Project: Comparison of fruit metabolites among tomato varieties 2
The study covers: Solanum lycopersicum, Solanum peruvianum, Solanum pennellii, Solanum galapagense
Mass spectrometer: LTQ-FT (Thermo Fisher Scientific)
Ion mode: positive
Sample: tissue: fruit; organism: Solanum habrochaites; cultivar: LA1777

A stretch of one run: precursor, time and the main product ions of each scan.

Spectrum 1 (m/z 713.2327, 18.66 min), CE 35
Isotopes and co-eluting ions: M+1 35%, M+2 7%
374.166 8
460.197 10
505.283 10
551.271 6
569.366 12
610.418 6
638.293 100
656.359 6
695.314 32
696.287 32

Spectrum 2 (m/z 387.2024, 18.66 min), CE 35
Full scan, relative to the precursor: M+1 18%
149.166 9
161.200 6
189.203 11
207.135 100
224.894 37
333.252 4
351.197 13
368.310 11
369.085 46

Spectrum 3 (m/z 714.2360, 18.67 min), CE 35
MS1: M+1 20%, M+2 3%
430.019 11
506.207 14
521.629 11
552.011 11
570.259 13
638.300 13
639.278 100
655.180 16
696.220 78
697.205 55

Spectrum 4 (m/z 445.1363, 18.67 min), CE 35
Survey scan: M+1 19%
177.097 57
269.092 26
311.319 23
353.137 53
357.129 52
420.912 33
426.945 100
427.703 23
435.708 30
437.026 30

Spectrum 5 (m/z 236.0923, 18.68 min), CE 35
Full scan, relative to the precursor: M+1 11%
86.090 100
87.094 53

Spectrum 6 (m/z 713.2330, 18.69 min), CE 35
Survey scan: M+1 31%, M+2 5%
254.125 9
285.187 6
460.200 7
505.390 16
569.407 18
610.348 6
638.258 100
656.210 14
695.193 20
696.330 33

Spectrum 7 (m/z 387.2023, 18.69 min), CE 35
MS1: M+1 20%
149.095 10
161.206 7
163.091 4
165.122 3
189.092 11
207.097 100
225.003 39
351.132 7
368.025 5
369.028 46

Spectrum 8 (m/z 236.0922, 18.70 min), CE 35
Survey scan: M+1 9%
107.121 7
151.064 6
166.204 100
179.116 20
180.080 13
191.161 10
207.802 3
218.036 22
218.982 7
221.164 8

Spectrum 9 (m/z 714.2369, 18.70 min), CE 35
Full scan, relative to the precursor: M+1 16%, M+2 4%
570.305 17
611.442 11
617.863 10
622.361 8
638.426 45
639.243 100
657.376 8
695.225 10
696.315 78
697.307 33

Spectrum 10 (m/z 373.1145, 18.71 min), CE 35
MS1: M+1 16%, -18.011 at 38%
178.888 8
196.915 6
225.148 12
242.192 100
327.188 5
337.192 8
355.084 90
356.266 21
364.291 15
365.256 7

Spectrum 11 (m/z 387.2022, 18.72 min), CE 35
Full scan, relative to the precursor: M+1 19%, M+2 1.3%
149.161 9
161.204 13
189.131 19
207.197 100
225.126 43
299.137 4
351.170 19
368.408 23
369.110 43
378.299 13

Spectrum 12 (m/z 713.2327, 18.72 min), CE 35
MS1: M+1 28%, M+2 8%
285.132 8
460.272 12
505.211 13
569.300 19
638.306 100
651.857 10
656.515 13
695.339 67
696.271 41
697.238 15

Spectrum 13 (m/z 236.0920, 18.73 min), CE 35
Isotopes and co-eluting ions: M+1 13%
86.110 100
87.100 48
166.100 4

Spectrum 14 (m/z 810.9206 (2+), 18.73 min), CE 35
666.030 12
679.805 30
680.456 23
736.507 100
737.379 8
788.071 18
793.170 9
1065.401 9
1164.485 18
1165.492 11

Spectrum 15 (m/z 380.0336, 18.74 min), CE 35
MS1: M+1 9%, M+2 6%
311.947 100

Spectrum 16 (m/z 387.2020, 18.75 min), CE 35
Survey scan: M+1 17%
165.174 12
189.149 11
199.213 15
203.231 11
207.089 87
224.946 49
351.087 15
369.040 100
369.975 15
378.362 31

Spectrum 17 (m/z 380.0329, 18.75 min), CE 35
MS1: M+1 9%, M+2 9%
311.987 100

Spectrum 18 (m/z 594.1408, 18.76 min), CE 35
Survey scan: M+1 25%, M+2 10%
402.088 100
519.014 3

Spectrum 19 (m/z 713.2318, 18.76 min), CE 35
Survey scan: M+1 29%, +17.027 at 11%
551.196 38
564.395 22
599.831 19
616.014 20
617.034 44
638.241 100
675.307 19
695.219 92
696.410 35
703.849 17

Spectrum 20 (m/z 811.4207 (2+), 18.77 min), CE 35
666.219 11
680.374 48
722.875 11
736.918 100
788.329 12
788.976 10
793.646 8
1164.485 6
1165.534 14
1222.564 8

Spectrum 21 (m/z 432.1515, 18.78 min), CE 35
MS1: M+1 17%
144.131 3
174.110 3
198.042 11
216.097 18
234.153 100
252.031 84
270.154 77
396.085 6
414.075 12

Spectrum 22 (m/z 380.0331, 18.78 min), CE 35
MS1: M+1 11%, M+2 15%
311.917 100

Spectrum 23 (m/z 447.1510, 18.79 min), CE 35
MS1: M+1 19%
285.209 12
303.038 12
331.197 21
341.150 11
351.702 28
358.861 14
385.282 12
411.067 31
429.160 100
432.938 14

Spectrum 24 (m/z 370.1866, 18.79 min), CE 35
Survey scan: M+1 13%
208.080 100
231.205 11
237.253 8
281.203 19
321.359 8
324.155 11
334.094 15
352.146 70
353.019 16
361.391 27

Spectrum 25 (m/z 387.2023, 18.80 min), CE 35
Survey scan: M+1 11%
207.151 17
224.908 20
235.037 15
323.193 12
341.170 10
351.146 14
352.113 11
369.200 100
378.204 25
378.951 15

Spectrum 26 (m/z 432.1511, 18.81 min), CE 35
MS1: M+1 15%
162.095 3
198.066 11
216.123 20
234.115 100
252.117 88
270.115 78
396.094 5
414.097 15

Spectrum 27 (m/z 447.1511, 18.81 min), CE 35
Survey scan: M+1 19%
230.220 11
285.124 19
330.986 21
350.821 10
409.774 17
424.139 20
429.189 100
430.415 37
434.715 25
438.243 12

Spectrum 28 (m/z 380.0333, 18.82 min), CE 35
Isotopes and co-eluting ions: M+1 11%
311.942 100

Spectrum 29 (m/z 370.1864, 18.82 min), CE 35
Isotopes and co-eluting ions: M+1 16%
122.120 5
137.981 5
208.093 100
231.261 6
249.095 4
280.947 6
316.757 5
327.204 4
352.158 42
353.032 9

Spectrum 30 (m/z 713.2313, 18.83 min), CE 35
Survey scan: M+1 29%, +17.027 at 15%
254.235 28
521.289 53
551.250 31
617.083 25
631.792 20
638.210 100
658.499 19
695.175 87
696.163 82
696.775 26

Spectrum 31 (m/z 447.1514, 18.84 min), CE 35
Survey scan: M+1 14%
255.134 25
330.902 23
359.031 26
384.869 35
401.183 25
411.366 36
429.163 100
430.489 58
437.799 49
438.835 32

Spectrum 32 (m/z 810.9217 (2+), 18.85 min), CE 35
679.752 49
680.467 39
722.540 20
736.269 100
736.962 84
788.046 36
793.441 19
1065.466 14
1164.449 27
1165.507 16

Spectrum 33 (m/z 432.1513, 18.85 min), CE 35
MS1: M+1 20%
144.014 3
174.054 3
198.081 9
216.202 20
234.062 100
252.041 87
270.138 77
396.029 6
414.138 12

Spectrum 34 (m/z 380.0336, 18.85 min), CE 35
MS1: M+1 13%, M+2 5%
311.924 100

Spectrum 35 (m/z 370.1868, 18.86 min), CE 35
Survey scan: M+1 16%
208.157 84
213.252 12
231.120 16
276.117 12
326.344 12
334.087 19
335.159 8
352.213 100
353.199 21
361.217 18

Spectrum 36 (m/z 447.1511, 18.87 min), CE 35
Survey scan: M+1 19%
231.229 25
258.021 15
266.241 14
285.164 98
311.081 14
354.322 16
411.292 16
429.089 100
430.219 52
437.857 42

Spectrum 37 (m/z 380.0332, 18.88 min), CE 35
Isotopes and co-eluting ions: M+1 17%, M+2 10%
311.952 100

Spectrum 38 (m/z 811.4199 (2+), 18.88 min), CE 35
666.211 7
680.224 37
680.947 11
722.886 11
736.891 100
788.491 16
793.610 7
1164.448 8
1165.458 15
1222.531 7

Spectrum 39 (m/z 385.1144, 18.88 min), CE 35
193.074 100

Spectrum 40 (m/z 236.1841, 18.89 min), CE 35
86.098 100
87.091 60
166.179 3

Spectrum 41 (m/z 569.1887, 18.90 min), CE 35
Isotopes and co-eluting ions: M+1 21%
406.334 14
407.222 24
468.544 12
481.802 14
509.375 12
519.390 15
536.721 14
537.350 100
551.241 77
552.379 21

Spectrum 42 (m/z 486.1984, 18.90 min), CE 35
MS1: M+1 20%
162.126 12
186.192 10
204.179 43
236.204 26
288.281 7
306.112 50
324.101 57
450.206 13
468.147 100
469.318 13

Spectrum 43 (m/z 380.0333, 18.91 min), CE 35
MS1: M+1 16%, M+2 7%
311.953 100

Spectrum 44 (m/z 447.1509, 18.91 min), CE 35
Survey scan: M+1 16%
285.219 47
303.148 52
324.963 100
359.900 36
400.969 36
411.295 65
429.239 50
430.152 55
437.257 34
438.230 38

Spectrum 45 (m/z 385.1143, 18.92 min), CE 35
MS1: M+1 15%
193.147 100

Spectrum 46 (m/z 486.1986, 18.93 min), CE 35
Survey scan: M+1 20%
162.114 12
186.186 7
204.192 39
270.221 4
288.170 6
306.176 44
324.051 53
432.113 4
450.234 19
468.077 100

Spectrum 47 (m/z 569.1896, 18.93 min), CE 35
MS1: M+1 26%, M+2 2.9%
482.221 35
509.216 20
519.319 20
533.151 19
537.334 88
542.531 15
550.377 15
551.416 100
552.375 11
559.905 15

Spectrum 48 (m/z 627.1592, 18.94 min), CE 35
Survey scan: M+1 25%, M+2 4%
303.050 100
345.071 3
447.147 4
465.124 33

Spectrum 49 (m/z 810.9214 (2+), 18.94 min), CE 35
666.456 8
679.797 24
680.476 26
722.538 13
736.553 100
737.405 11
787.786 12
788.497 13
1164.469 17
1165.487 10

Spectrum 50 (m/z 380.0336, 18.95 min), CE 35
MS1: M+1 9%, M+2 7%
312.029 100

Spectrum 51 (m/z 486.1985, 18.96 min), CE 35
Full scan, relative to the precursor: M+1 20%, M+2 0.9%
158.172 5
162.123 12
186.241 9
204.111 40
288.210 8
306.230 44
324.064 56
432.266 4
450.081 15
468.175 100

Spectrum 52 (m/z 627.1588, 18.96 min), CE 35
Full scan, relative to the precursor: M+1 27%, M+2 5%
303.074 100
345.126 4
447.147 3
465.028 30

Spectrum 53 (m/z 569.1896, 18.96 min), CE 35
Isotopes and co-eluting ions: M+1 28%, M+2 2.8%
407.150 18
482.085 20
501.400 17
507.308 12
509.169 25
519.318 34
533.202 21
537.439 100
551.219 84
552.262 13

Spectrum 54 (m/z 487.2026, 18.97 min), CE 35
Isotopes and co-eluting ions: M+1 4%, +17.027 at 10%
204.124 25
205.142 28
306.171 16
307.232 38
324.155 19
325.057 37
367.339 9
433.215 9
451.140 26
469.175 100

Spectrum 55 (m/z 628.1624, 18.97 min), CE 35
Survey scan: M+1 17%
303.064 100
304.115 19
345.100 13
346.210 5
429.186 6
447.035 12
448.211 6
465.102 81
466.104 25
609.353 5

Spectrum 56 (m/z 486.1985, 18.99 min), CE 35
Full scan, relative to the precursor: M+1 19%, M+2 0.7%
144.105 4
162.143 15
186.174 11
204.109 40
288.103 6
306.219 47
324.110 57
432.125 6
450.169 17
468.105 100

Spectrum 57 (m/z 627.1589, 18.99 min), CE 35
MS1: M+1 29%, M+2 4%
303.065 100
447.032 3
465.037 27

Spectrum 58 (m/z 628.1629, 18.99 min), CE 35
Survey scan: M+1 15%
303.106 100
304.184 9
345.102 13
411.038 3
429.133 4
447.110 13
465.054 80
466.054 17

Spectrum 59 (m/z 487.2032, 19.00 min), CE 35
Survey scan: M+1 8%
186.093 8
187.089 7
204.077 19
205.165 21
306.132 16
307.129 29
324.172 18
325.208 32
451.203 15
469.154 100

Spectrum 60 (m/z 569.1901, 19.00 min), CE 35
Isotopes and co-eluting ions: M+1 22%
287.078 8
482.218 15
509.315 12
525.249 8
533.411 6
537.341 100
541.527 13
548.104 8
551.089 57
551.892 9
